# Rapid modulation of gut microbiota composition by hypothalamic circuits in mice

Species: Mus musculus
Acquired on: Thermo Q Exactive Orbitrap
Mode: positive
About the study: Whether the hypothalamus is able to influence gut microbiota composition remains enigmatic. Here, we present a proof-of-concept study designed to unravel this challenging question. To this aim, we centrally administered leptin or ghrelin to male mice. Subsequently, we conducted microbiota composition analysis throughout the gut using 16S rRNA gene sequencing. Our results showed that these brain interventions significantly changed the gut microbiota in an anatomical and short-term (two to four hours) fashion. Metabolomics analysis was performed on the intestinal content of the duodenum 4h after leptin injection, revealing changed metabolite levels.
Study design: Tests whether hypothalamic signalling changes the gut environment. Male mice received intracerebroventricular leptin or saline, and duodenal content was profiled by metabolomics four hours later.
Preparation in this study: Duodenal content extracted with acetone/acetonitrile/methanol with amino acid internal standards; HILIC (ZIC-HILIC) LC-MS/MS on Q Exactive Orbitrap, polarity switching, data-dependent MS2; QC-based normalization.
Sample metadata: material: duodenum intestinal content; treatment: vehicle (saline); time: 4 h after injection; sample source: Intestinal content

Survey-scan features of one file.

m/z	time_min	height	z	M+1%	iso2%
786.5997	28.93	5.9e4	-	-	-
782.5673	28.93	4.5e4	-	-	-
61.0399	28.98	6.1e5	-	-	-
84.0443	28.98	1.4e5	-	-	-
758.5689	28.98	9.6e4	-	-	-
105.0423	29.03	1.3e6	-	-	-
108.0682	29.03	5.7e5	-	-	-
83.0400	29.03	3.7e5	-	-	-
85.0841	29.03	2.3e5	-	-	-
144.0655	29.03	1.7e5	-	-	-
187.1264	29.03	3.1e4	-	-	-
353.2681	29.03	3.0e4	-	-	-
231.1702	29.03	2.8e4	-	-	-
780.5500	29.03	2.8e4	-	-	-
84.0574	29.09	1.0e6	1	5	-
103.0947	29.09	8.9e4	-	-	-
76.0394	29.14	5.3e5	1	3	-
227.9563	29.14	5.8e4	-	-	-
355.2836	29.14	5.5e4	-	-	-
138.0429	29.14	3.2e4	-	-	-
169.1335	29.14	3.1e4	-	-	-
60.0447	29.19	8.0e5	-	-	-
130.0499	29.19	3.6e5	1	6	-
280.2632	29.19	7.4e4	-	-	-
154.0611	29.19	5.2e4	-	-	-
759.5712	29.19	4.6e4	-	-	-
225.1232	29.19	3.4e4	-	-	-
158.0812	29.19	3.4e4	-	-	-
177.0770	29.19	3.3e4	-	-	-
295.2264	29.19	3.2e4	-	-	-
167.0563	29.25	4.4e4	-	-	-
83.0809	29.30	2.9e5	-	-	-
114.0716	29.30	6.7e4	-	-	-
337.2732	29.30	3.2e4	-	-	-
212.1392	29.30	3.2e4	-	-	-
83.0630	29.35	6.4e5	-	-	-
369.3513	29.35	8.0e4	1	35	-
113.0345	29.35	7.4e4	-	-	-
256.2632	29.35	6.8e4	-	-	-
409.3138	29.35	5.7e4	-	-	-
331.2834	29.35	4.8e4	-	-	-
787.6025	29.35	3.4e4	-	-	-
82.0654	29.35	3.3e4	-	-	-
304.2631	29.35	3.3e4	-	-	-
103.0503	29.35	3.1e4	-	-	-
441.3399	29.35	2.9e4	-	-	-
392.3154	29.35	2.8e4	-	-	-
83.0810	29.41	2.8e5	-	-	-
114.0629	29.41	8.5e4	-	-	-
84.0443	29.46	1.4e5	-	-	-
72.0809	29.51	7.3e5	-	-	-
82.0481	29.51	7.3e5	-	-	-
330.3271	29.51	3.1e4	-	-	-
121.0840	29.51	2.9e4	-	-	-
130.1590	29.57	6.7e5	-	-	-
83.0804	29.57	3.3e5	-	-	-
140.1069	29.57	3.2e4	-	-	-
194.0924	29.57	3.1e4	-	-	-
137.0499	29.57	2.9e4	-	-	-
79.9898	29.67	4.4e5	-	-	-
132.0965	29.67	3.7e4	-	-	-
114.0337	29.73	3.6e4	-	-	-
72.0809	29.78	7.1e5	-	-	-
108.0682	29.83	6.4e5	-	-	-
81.0649	29.83	4.6e4	-	-	-
114.0716	29.83	3.3e4	-	-	-
114.0343	29.83	2.8e4	-	-	-
130.0499	29.89	1.4e5	-	-	-
82.0527	29.94	8.8e4	-	-	-
84.0807	30.21	1.7e6	-	-	-
88.0757	30.21	5.7e5	-	-	-
94.0526	30.21	4.6e5	-	-	-
60.0811	30.21	4.2e5	-	-	-
122.0712	30.26	2.8e4	-	-	-
74.0965	30.32	8.0e5	-	-	-
105.0424	30.48	1.1e6	-	-	-
137.0512	30.48	2.9e4	-	-	-
72.0809	30.53	7.5e5	-	-	-
82.0482	30.53	7.3e5	-	-	-
114.0623	30.53	8.0e4	-	-	-
96.0637	30.59	4.3e5	-	-	-
60.0447	30.59	4.0e5	-	-	-
130.1590	30.64	8.4e5	-	-	-
79.9898	30.64	4.3e5	-	-	-
72.0809	30.80	7.8e5	-	-	-
83.0805	30.80	1.7e5	-	-	-
90.0940	30.80	3.2e4	-	-	-
88.0757	30.86	5.1e5	-	-	-
96.0636	30.91	3.9e5	-	-	-
81.0499	30.91	2.8e4	-	-	-
130.1590	31.07	9.3e5	-	-	-
108.0682	31.07	5.8e5	-	-	-
96.0637	31.07	3.9e5	-	-	-
123.0996	31.07	4.8e4	-	-	-
145.9792	31.07	3.0e4	-	-	-
88.0757	31.13	6.7e5	-	-	-
108.0682	31.45	6.5e5	-	-	-
79.9898	31.45	4.3e5	-	-	-
82.0527	31.45	8.3e4	-	-	-
154.0611	31.45	3.6e4	-	-	-
196.1260	31.45	2.9e4	-	-	-
74.0965	31.51	9.2e5	-	-	-
88.0757	31.51	6.1e5	-	-	-
76.0394	31.51	5.3e5	-	-	-
94.0526	31.51	4.6e5	-	-	-
60.0811	31.51	4.2e5	-	-	-
114.0625	31.51	9.9e4	-	-	-
152.0705	31.51	8.6e4	-	-	-
84.0807	31.56	1.7e6	-	-	-
146.9803	31.56	1.2e6	-	-	-
165.0771	31.56	1.1e6	-	-	-
83.0623	31.56	9.8e5	-	-	-
72.0809	31.56	8.7e5	-	-	-
114.0710	31.56	7.4e4	-	-	-
83.0799	31.62	1.1e5	-	-	-
132.0967	31.62	3.7e4	-	-	-
82.0526	31.78	6.9e4	-	-	-
130.1590	31.83	1.1e6	-	-	-
74.0965	31.83	8.4e5	-	-	-
79.9898	31.83	4.1e5	-	-	-
83.0719	31.94	3.5e4	-	-	-
82.0481	32.10	6.4e5	-	-	-
146.9803	32.32	1.4e6	-	-	-
82.0481	32.32	7.6e5	-	-	-
108.0682	32.32	6.2e5	-	-	-
76.0394	32.32	5.2e5	-	-	-
96.0637	32.32	4.5e5	-	-	-
79.9898	32.32	4.3e5	-	-	-
60.0811	32.32	4.1e5	-	-	-
152.0705	32.32	8.1e4	-	-	-
118.0819	32.37	3.0e4	-	-	-
118.0651	32.37	2.8e4	-	-	-
163.0614	32.54	3.2e4	-	-	-
82.0481	32.65	7.0e5	-	-	-
84.0574	32.65	5.1e5	-	-	-
105.1103	32.65	3.1e4	-	-	-
130.1590	32.70	1.7e6	-	-	-
83.0803	32.81	1.6e5	-	-	-
